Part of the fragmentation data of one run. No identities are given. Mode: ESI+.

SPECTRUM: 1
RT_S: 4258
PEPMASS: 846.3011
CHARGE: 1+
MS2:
225.045, 999
221.087, 994
239.097, 933
149.046, 649
299.065, 597
281.054, 320
295.106, 307
184.075, 281
167.057, 254
355.074, 177
369.126, 94
313.117, 87
359.026, 53
611.281, 52
285.013, 48
207.033, 36
612.278, 36
209.013, 33
$$$$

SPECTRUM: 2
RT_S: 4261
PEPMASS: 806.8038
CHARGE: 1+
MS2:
184.075, 999
370.178, 309
588.346, 202
152.008, 115
535.483, 87
589.350, 78
219.177, 70
241.159, 61
142.124, 56
195.037, 54
109.103, 51
417.344, 51
371.182, 49
125.001, 33
511.368, 32
371.053, 31
533.463, 30
$$$$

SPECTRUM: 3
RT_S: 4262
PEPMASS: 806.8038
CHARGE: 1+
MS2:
535.500, 999
789.772, 988
789.004, 776
588.294, 709
370.241, 515
771.724, 445
748.567, 259
589.331, 253
549.604, 247
665.659, 229
734.815, 223
184.024, 193
547.590, 178
371.072, 176
771.084, 173
521.490, 171
778.164, 162
747.681, 155
451.452, 149
533.665, 149
555.300, 149
392.270, 140
409.354, 138
563.601, 131
390.343, 125
561.489, 120
623.399, 119
415.297, 116
507.494, 115
367.376, 115
788.019, 113
353.403, 112
790.433, 110
554.412, 110
453.489, 109
536.861, 103
$$$$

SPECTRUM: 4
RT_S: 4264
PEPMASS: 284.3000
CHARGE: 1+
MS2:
267.222, 999
249.203, 491
266.207, 337
248.292, 171
256.226, 156
158.102, 142
247.251, 105
178.109, 38
228.247, 34
$$$$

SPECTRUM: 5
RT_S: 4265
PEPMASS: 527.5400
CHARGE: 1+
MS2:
527.533, 999
298.919, 363
261.189, 282
97.103, 277
109.102, 215
366.251, 213
480.240, 213
111.118, 213
123.118, 208
300.913, 205
471.114, 203
134.131, 201
201.039, 197
314.331, 196
144.082, 192
257.174, 190
237.760, 183
421.190, 180
326.985, 175
250.813, 161
348.299, 155
252.974, 152
252.987, 152
$$$$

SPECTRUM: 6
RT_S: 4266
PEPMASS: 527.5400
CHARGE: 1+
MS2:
509.504, 999
510.433, 185
455.458, 153
454.487, 62
470.220, 37
491.575, 35
419.411, 35
261.205, 33
$$$$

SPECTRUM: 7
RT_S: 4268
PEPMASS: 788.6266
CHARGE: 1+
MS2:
184.012, 999
770.732, 89
647.739, 69
771.723, 49
194.997, 42
$$$$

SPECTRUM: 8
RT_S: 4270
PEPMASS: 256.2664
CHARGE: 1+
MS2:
238.139, 999
228.258, 613
239.184, 518
214.156, 402
158.164, 342
202.146, 307
102.130, 299
186.177, 203
138.183, 201
196.165, 179
154.097, 161
198.075, 136
180.125, 134
116.083, 129
211.154, 116
172.027, 112
163.119, 102
139.039, 99
192.180, 92
135.148, 83
100.071, 75
199.238, 74
98.022, 71
184.157, 69
212.197, 68
125.085, 52
167.194, 48
67.078, 43
124.104, 35
$$$$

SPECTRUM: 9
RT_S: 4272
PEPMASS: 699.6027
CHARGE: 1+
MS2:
429.299, 999
357.284, 458
681.576, 455
375.261, 135
269.322, 49
$$$$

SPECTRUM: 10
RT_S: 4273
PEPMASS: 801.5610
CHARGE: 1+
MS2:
219.124, 999
783.895, 260
784.588, 191
183.996, 150
728.420, 111
203.178, 70
782.767, 57
660.679, 44
560.117, 34
$$$$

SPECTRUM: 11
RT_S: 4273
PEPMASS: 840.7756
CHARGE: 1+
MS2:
184.075, 999
775.551, 713
763.515, 275
523.265, 100
451.456, 73
551.303, 42
781.523, 37
522.263, 36
762.517, 33
774.551, 31
185.079, 30
$$$$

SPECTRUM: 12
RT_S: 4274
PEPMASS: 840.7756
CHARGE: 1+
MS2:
793.605, 999
763.598, 451
823.761, 141
792.909, 112
451.431, 108
822.866, 89
427.363, 79
655.699, 66
805.644, 64
479.541, 58
762.496, 51
775.595, 50
183.969, 50
794.622, 49
455.373, 47
721.728, 42
821.913, 39
651.504, 37
735.790, 36
423.502, 33
679.568, 31
$$$$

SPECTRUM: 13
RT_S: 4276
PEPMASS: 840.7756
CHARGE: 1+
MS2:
793.671, 999
763.528, 541
823.711, 182
840.784, 147
451.458, 123
822.854, 107
792.722, 104
427.298, 97
655.696, 87
805.664, 76
479.538, 66
775.689, 50
184.030, 45
465.504, 44
777.637, 42
707.551, 41
821.964, 41
507.464, 40
693.641, 39
794.630, 38
455.420, 38
764.568, 37
735.797, 37
665.595, 31
$$$$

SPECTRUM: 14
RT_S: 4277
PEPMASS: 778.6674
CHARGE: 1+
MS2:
743.667, 999
761.685, 176
760.839, 111
742.782, 61
731.689, 45
637.719, 33
390.279, 33
$$$$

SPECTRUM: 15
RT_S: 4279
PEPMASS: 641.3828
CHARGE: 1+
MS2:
389.284, 999
194.954, 917
623.640, 676
622.804, 289
624.562, 279
480.530, 192
581.465, 165
507.517, 109
508.529, 108
583.568, 85
311.354, 78
519.538, 71
585.405, 70
405.143, 60
269.172, 55
438.274, 54
569.450, 53
570.476, 52
633.334, 52
403.296, 51
597.732, 50
195.866, 47
483.430, 47
495.433, 46
564.749, 45
205.041, 44
429.281, 42
499.429, 41
399.339, 41
473.453, 40
502.038, 38
596.684, 37
599.542, 37
479.324, 36
529.422, 36
606.567, 36
$$$$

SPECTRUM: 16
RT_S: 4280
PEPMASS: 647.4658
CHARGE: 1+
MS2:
441.344, 999
591.492, 272
442.326, 222
385.238, 103
629.726, 92
592.475, 88
628.715, 83
347.248, 65
264.291, 49
630.705, 32
$$$$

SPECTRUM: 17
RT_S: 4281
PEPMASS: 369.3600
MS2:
243.197, 999
287.291, 748
161.162, 703
257.257, 611
233.219, 597
135.080, 570
203.162, 547
259.256, 525
189.158, 524
273.288, 436
147.133, 416
229.182, 353
175.172, 323
149.154, 321
247.227, 309
215.149, 301
313.228, 252
351.334, 244
219.177, 231
205.193, 221
217.174, 215
245.165, 191
201.138, 184
163.113, 178
179.173, 172
285.225, 131
271.242, 127
327.117, 125
299.307, 121
297.200, 119
165.205, 115
177.154, 99
121.124, 97
109.127, 92
133.045, 86
111.071, 84
$$$$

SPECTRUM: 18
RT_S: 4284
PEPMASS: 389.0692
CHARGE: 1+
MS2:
95.087, 999
123.118, 627
109.102, 561
248.824, 485
175.110, 413
204.130, 373
$$$$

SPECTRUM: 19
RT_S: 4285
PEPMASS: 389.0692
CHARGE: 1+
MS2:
371.045, 999
372.423, 231
328.993, 176
279.190, 91
137.054, 88
330.138, 85
333.156, 69
343.311, 69
291.278, 58
109.091, 52
305.263, 52
263.272, 48
332.156, 47
244.256, 45
277.277, 43
289.143, 42
123.098, 40
151.101, 38
165.079, 35
344.168, 33
221.049, 32
348.299, 30
238.093, 30
$$$$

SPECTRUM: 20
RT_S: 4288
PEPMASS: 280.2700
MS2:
280.267, 999
263.240, 555
245.229, 336
109.102, 65
95.087, 62
165.166, 56
123.118, 48
114.093, 47
149.134, 44
179.181, 43
128.108, 42
142.124, 40
163.150, 39
137.134, 37
151.150, 37
184.172, 35
156.140, 34
135.118, 33
147.118, 31
170.156, 31
97.102, 30
121.102, 30
161.134, 29
175.150, 29
198.187, 26
221.228, 24
189.166, 23
100.077, 22
133.103, 20
$$$$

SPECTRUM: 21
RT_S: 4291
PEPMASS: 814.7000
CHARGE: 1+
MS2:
184.003, 999
796.763, 234
184.973, 156
629.717, 68
779.445, 52
796.087, 48
797.644, 46
673.666, 34
$$$$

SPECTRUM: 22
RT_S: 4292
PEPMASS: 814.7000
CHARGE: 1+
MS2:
184.021, 999
796.691, 310
185.022, 128
629.606, 57
779.688, 55
797.607, 55
$$$$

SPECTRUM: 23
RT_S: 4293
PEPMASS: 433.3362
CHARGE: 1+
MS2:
275.061, 999
289.173, 753
141.059, 677
415.440, 605
127.074, 601
320.927, 420
416.343, 356
377.083, 338
307.112, 322
293.256, 247
322.998, 166
149.079, 158
99.136, 157
279.128, 125
318.980, 69
180.983, 63
424.892, 54
323.994, 53
208.963, 52
239.032, 50
273.756, 46
359.384, 44
378.228, 43
387.968, 41
322.356, 40
276.147, 36
245.005, 35
288.100, 33
320.249, 32
183.124, 32
215.136, 31
363.395, 30
$$$$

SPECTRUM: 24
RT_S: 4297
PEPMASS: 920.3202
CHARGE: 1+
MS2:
369.111, 999
295.117, 985
221.052, 852
207.015, 451
281.063, 417
903.093, 163
884.942, 81
653.665, 80
249.142, 76
860.841, 71
517.151, 62
902.056, 55
829.777, 49
713.783, 46
493.524, 45
265.161, 44
825.543, 41
875.735, 39
369.972, 36
668.410, 35
443.188, 35
837.237, 35
903.770, 33
855.873, 32
560.604, 32
782.684, 32
739.205, 31
$$$$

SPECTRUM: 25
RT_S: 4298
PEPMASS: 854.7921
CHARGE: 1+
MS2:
184.075, 999
451.455, 590
479.484, 314
115.076, 230
185.155, 202
157.124, 192
423.422, 191
199.171, 163
143.109, 150
227.202, 148
171.139, 132
397.409, 128
580.540, 107
109.102, 97
291.231, 90
213.185, 85
123.118, 83
465.470, 81
97.102, 80
378.771, 80
129.093, 79
160.030, 74
257.186, 64
583.209, 62
425.339, 60
789.750, 60
172.981, 56
148.126, 54
401.361, 52
$$$$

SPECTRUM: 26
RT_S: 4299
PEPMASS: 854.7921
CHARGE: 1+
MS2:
837.763, 999
451.493, 617
479.563, 604
777.761, 531
836.972, 464
441.430, 447
819.722, 364
469.498, 350
581.737, 295
423.450, 266
791.822, 249
707.707, 239
693.818, 234
721.774, 218
357.383, 218
665.620, 205
413.407, 203
427.313, 180
580.818, 136
735.823, 134
836.131, 128
623.615, 110
749.887, 109
595.604, 109
663.683, 108
455.458, 99
838.674, 97
553.590, 97
679.591, 95
599.660, 80
763.832, 78
713.766, 75
796.066, 69
385.326, 69
677.836, 63
353.375, 63
$$$$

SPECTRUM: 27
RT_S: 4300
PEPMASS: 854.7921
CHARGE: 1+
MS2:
837.829, 999
451.540, 993
837.052, 784
441.350, 665
819.828, 635
791.813, 635
479.562, 610
581.643, 583
777.918, 516
423.469, 429
507.561, 394
665.569, 362
357.408, 359
413.404, 344
663.689, 324
693.746, 302
836.017, 255
599.600, 245
455.460, 225
469.431, 213
707.804, 209
679.709, 206
553.564, 203
427.391, 199
713.815, 185
735.891, 181
493.584, 173
691.825, 170
552.684, 169
580.567, 165
385.331, 151
651.676, 148
763.916, 145
838.525, 133
497.371, 126
721.760, 122
$$$$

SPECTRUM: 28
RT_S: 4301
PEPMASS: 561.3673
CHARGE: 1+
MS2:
543.537, 999
493.328, 780
511.514, 226
544.512, 224
525.518, 187
501.537, 167
325.338, 121
519.499, 97
494.347, 95
526.597, 94
135.174, 80
517.654, 72
387.210, 64
311.251, 58
153.124, 57
417.492, 57
425.292, 55
451.211, 54
249.297, 53
455.379, 51
137.027, 50
305.270, 49
323.286, 48
253.183, 46
485.453, 46
474.468, 45
491.500, 44
177.228, 43
207.199, 42
295.283, 41
401.302, 41
505.584, 40
290.864, 40
357.747, 39
289.152, 39
351.347, 39
$$$$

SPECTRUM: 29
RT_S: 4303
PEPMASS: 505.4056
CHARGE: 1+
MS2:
108.046, 999
109.102, 283
97.102, 277
355.067, 275
416.310, 202
283.717, 198
203.846, 198
218.048, 185
184.087, 180
391.720, 180
445.945, 178
95.059, 166
283.697, 158
$$$$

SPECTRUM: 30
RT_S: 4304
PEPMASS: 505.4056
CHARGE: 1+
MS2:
488.335, 999
487.525, 853
253.155, 110
478.320, 95
497.279, 88
237.253, 82
449.387, 72
255.082, 67
491.949, 66
417.276, 62
254.146, 61
337.410, 61
197.087, 59
445.380, 57
347.237, 57
223.207, 56
470.145, 51
433.502, 47
446.488, 43
282.243, 42
473.425, 39
367.232, 39
393.387, 38
295.328, 38
283.207, 37
157.065, 36
165.172, 35
421.850, 33
413.177, 32
380.356, 31
389.353, 31
$$$$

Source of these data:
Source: Mus musculus
MS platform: LTQ Orbitrap Velos
Preparation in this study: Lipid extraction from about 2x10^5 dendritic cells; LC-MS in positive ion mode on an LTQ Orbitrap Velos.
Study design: Lipidomics of mouse dendritic cells infected with wild-type West Nile virus (NY strain), compared with mock-inoculated and untreated cells. Cells were sampled over a time course from 0 to 24 hours with two biological replicates per condition.
Sample: method: lipidomics, positive mode, LTQ Orbitrap Velos; treatment: West Nile virus wild type (WNV-NY); material: dendritic cells; time: 12 h
Study: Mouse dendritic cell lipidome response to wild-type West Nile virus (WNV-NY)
